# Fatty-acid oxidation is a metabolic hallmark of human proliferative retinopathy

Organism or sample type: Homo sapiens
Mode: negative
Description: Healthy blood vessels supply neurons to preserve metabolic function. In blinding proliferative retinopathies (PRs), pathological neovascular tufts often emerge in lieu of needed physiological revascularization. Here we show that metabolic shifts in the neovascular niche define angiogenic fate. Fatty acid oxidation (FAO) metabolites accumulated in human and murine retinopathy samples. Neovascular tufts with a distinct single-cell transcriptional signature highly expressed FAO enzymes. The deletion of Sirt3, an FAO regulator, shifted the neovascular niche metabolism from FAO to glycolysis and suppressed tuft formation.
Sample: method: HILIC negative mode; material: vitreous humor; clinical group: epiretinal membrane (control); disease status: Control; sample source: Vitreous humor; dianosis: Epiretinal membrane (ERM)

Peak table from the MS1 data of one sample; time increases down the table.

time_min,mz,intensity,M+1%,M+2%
9.80,195.051,1.8e5,-,-
9.81,194.906,6.5e5,-,-
9.81,105.019,8.3e5,-,-
9.81,274.060,1.6e5,-,-
9.82,95.980,4.8e5,-,-
9.82,187.973,1.6e5,14,-
9.83,172.950,4.0e5,-,-
9.83,177.047,1.9e5,-,-
9.83,132.996,2.0e5,-,-
9.84,241.051,1.6e5,-,-
9.85,119.017,4.1e5,-,-
9.86,89.024,1.7e6,-,-
9.86,105.019,8.6e5,-,-
9.86,117.019,4.8e5,-,-
9.86,142.020,2.4e5,-,-
9.87,254.020,1.7e5,-,-
9.88,76.970,1.6e6,-,-
9.88,105.019,8.3e5,-,-
9.88,116.929,5.0e5,-,-
9.88,172.950,3.9e5,-,-
9.91,155.947,8.5e5,-,-
9.92,76.970,1.4e6,-,-
9.92,176.043,1.0e6,-,-
9.93,85.029,1.0e6,-,-
9.93,116.929,4.8e5,-,-
9.93,105.019,9.3e5,-,-
9.93,115.040,2.1e5,-,-
9.95,212.085,1.6e5,-,-
9.96,105.019,8.1e5,-,-
9.96,155.947,8.8e5,-,-
9.97,130.023,4.9e5,-,-
9.99,105.019,7.6e5,-,-
9.99,156.944,5.7e5,-,-
9.99,494.302,2.0e5,-,-
10.00,155.947,8.2e5,-,-
10.01,174.013,1.0e6,19,-
10.01,86.033,2.4e5,-,-
10.02,212.086,2.0e5,-,-
10.06,196.994,4.3e5,-,-
10.07,89.024,1.7e6,-,-
10.07,121.030,3.5e5,-,-
10.07,76.970,1.6e6,-,-
10.07,135.030,2.5e5,-,-
10.07,313.042,2.3e5,-,-
10.08,142.020,2.3e5,-,-
10.08,176.043,9.4e5,-,-
10.08,155.947,9.4e5,-,-
10.08,105.019,8.4e5,-,-
10.08,156.944,7.1e5,-,-
10.08,172.950,5.1e5,-,-
10.08,115.004,3.7e5,-,-
10.08,246.940,2.6e5,-,-
10.10,212.085,2.0e5,-,-
10.10,257.070,1.6e5,-,-
10.10,172.948,2.4e5,-,-
10.11,155.947,9.1e5,-,-
10.12,76.970,1.7e6,-,-
10.12,95.980,4.4e5,-,-
10.12,116.929,4.5e5,-,-
10.13,117.019,3.1e5,-,-
10.14,212.085,2.0e5,-,-
10.14,212.067,1.8e5,-,-
10.14,155.947,8.6e5,-,-
10.14,95.980,4.3e5,-,-
10.14,133.014,1.7e5,-,-
10.15,89.024,1.6e6,-,-
10.15,272.883,1.7e5,-,-
10.16,155.947,8.5e5,-,-
10.16,156.944,6.1e5,-,-
10.17,89.024,1.6e6,-,-
10.17,105.019,8.4e5,-,-
10.17,172.951,4.8e5,-,-
10.17,95.980,4.6e5,-,-
10.18,176.043,9.0e5,-,-
10.18,119.017,3.9e5,-,-
10.18,212.065,2.4e5,-,-
10.20,155.947,8.5e5,-,-
10.21,76.970,1.8e6,-,-
10.22,89.024,1.5e6,-,-
10.22,172.951,4.4e5,-,-
10.22,116.929,4.4e5,-,-
10.24,212.086,1.8e5,-,-
10.24,116.929,4.6e5,-,-
10.25,311.039,5.5e5,-,-
10.25,136.991,4.0e5,-,-
10.25,89.024,1.6e6,-,-
10.25,105.019,7.5e5,-,-
10.26,116.929,4.0e5,-,-
10.26,103.004,1.6e5,-,-
10.26,76.970,1.7e6,-,-
10.27,155.947,8.8e5,-,-
10.28,156.944,5.6e5,-,-
10.28,266.046,2.5e5,-,-
10.29,89.024,1.5e6,-,-
10.30,95.980,4.4e5,-,-
10.30,115.004,2.8e5,-,-
10.32,105.019,6.7e5,-,-
10.32,89.024,1.5e6,-,-
10.32,136.991,4.0e5,-,-
10.32,212.084,1.7e5,-,-
10.34,89.024,1.7e6,-,-
10.34,105.019,7.6e5,-,-
10.34,213.074,1.7e5,-,-
10.35,155.947,9.1e5,-,-
10.35,116.929,4.7e5,-,-
10.36,172.952,3.8e5,-,-
10.39,212.086,1.9e5,-,-
10.40,76.970,1.7e6,-,-
10.40,156.001,2.5e5,-,-
10.41,172.950,4.9e5,-,-
10.41,175.954,2.8e5,-,-
10.42,89.024,1.6e6,4,-
10.45,76.970,1.5e6,-,-
10.46,116.929,4.5e5,-,-
10.47,291.021,2.3e5,-,-
10.47,155.947,8.6e5,-,-
10.48,76.970,1.5e6,-,-
10.48,89.024,1.6e6,-,-
10.48,155.947,9.2e5,-,-
10.50,89.024,1.6e6,-,-
10.51,76.970,1.4e6,-,-
10.52,176.043,8.9e5,-,-
10.52,105.019,6.8e5,-,-
10.52,155.947,8.2e5,-,-
10.54,76.970,1.3e6,-,-
10.55,76.970,1.2e6,-,-
10.57,89.024,1.8e6,-,-
10.57,155.947,7.9e5,-,-
10.57,140.986,1.8e5,-,-
10.59,76.970,1.4e6,-,-
10.60,105.019,6.2e5,-,-
10.60,155.947,8.8e5,-,-
10.60,172.966,5.3e5,-,-
10.60,95.980,4.8e5,-,-
10.60,212.085,1.8e5,-,-
10.62,76.970,1.5e6,-,-
10.63,156.944,6.5e5,-,-
10.63,89.024,1.6e6,-,-
10.63,116.929,4.0e5,-,-
10.64,259.010,4.5e5,-,-
10.65,89.024,1.6e6,-,-
10.65,121.030,3.3e5,-,-
10.65,120.022,2.0e5,-,-
10.66,172.952,3.6e5,-,-
10.66,132.996,1.7e5,-,-
10.67,89.024,1.6e6,-,-
10.67,155.947,9.0e5,-,-
10.67,328.047,9.6e5,-,-
10.70,212.085,1.7e5,-,-
10.71,108.996,1.7e5,-,-
10.71,116.929,4.4e5,-,-
10.73,95.980,4.5e5,-,-
10.73,76.970,1.5e6,-,-
10.73,212.085,1.7e5,-,-
10.74,105.019,5.5e5,4,-
10.76,136.991,3.8e5,-,-
10.77,155.947,8.5e5,-,-
10.82,89.024,1.6e6,-,-
10.82,76.970,1.4e6,-,-
10.82,344.050,5.5e5,19,-
10.82,117.019,2.4e5,-,-
10.83,136.991,3.4e5,-,-
10.87,155.947,8.6e5,-,-
10.88,105.019,5.5e5,-,-
10.88,116.929,3.8e5,-,-
10.89,328.047,5.8e5,-,-
10.90,89.024,1.7e6,-,-
10.90,172.950,4.6e5,-,-
10.92,89.024,1.6e6,4,-
10.92,76.970,1.4e6,-,-
10.92,156.944,5.8e5,-,-
10.92,176.043,6.5e5,-,-
10.94,155.947,8.7e5,-,-
10.95,136.991,3.8e5,-,-
10.97,89.024,1.5e6,-,-
10.97,176.043,6.6e5,-,-
10.97,116.929,4.0e5,-,-
10.98,120.022,2.1e5,-,-
10.99,172.951,4.0e5,-,-
11.02,155.947,8.6e5,-,-
11.03,136.991,3.5e5,-,-
11.04,89.024,1.4e6,-,-
11.05,105.019,4.8e5,-,-
11.06,76.970,1.6e6,-,-
11.07,172.951,4.1e5,-,-
11.07,258.390,1.6e5,-,-
11.08,76.970,1.5e6,-,-
11.08,95.980,4.6e5,-,-
11.09,120.022,2.4e5,-,-
11.10,132.996,1.8e5,-,-
11.11,212.085,1.6e5,-,-
11.12,172.951,4.3e5,-,-
11.13,76.970,1.5e6,-,-
11.13,218.963,2.3e5,-,-
11.13,325.019,1.6e5,-,-
11.15,89.024,1.3e6,-,-
11.15,95.980,4.9e5,-,-
11.15,136.991,3.9e5,-,-
11.17,76.970,1.5e6,-,-
11.17,116.929,3.9e5,-,-
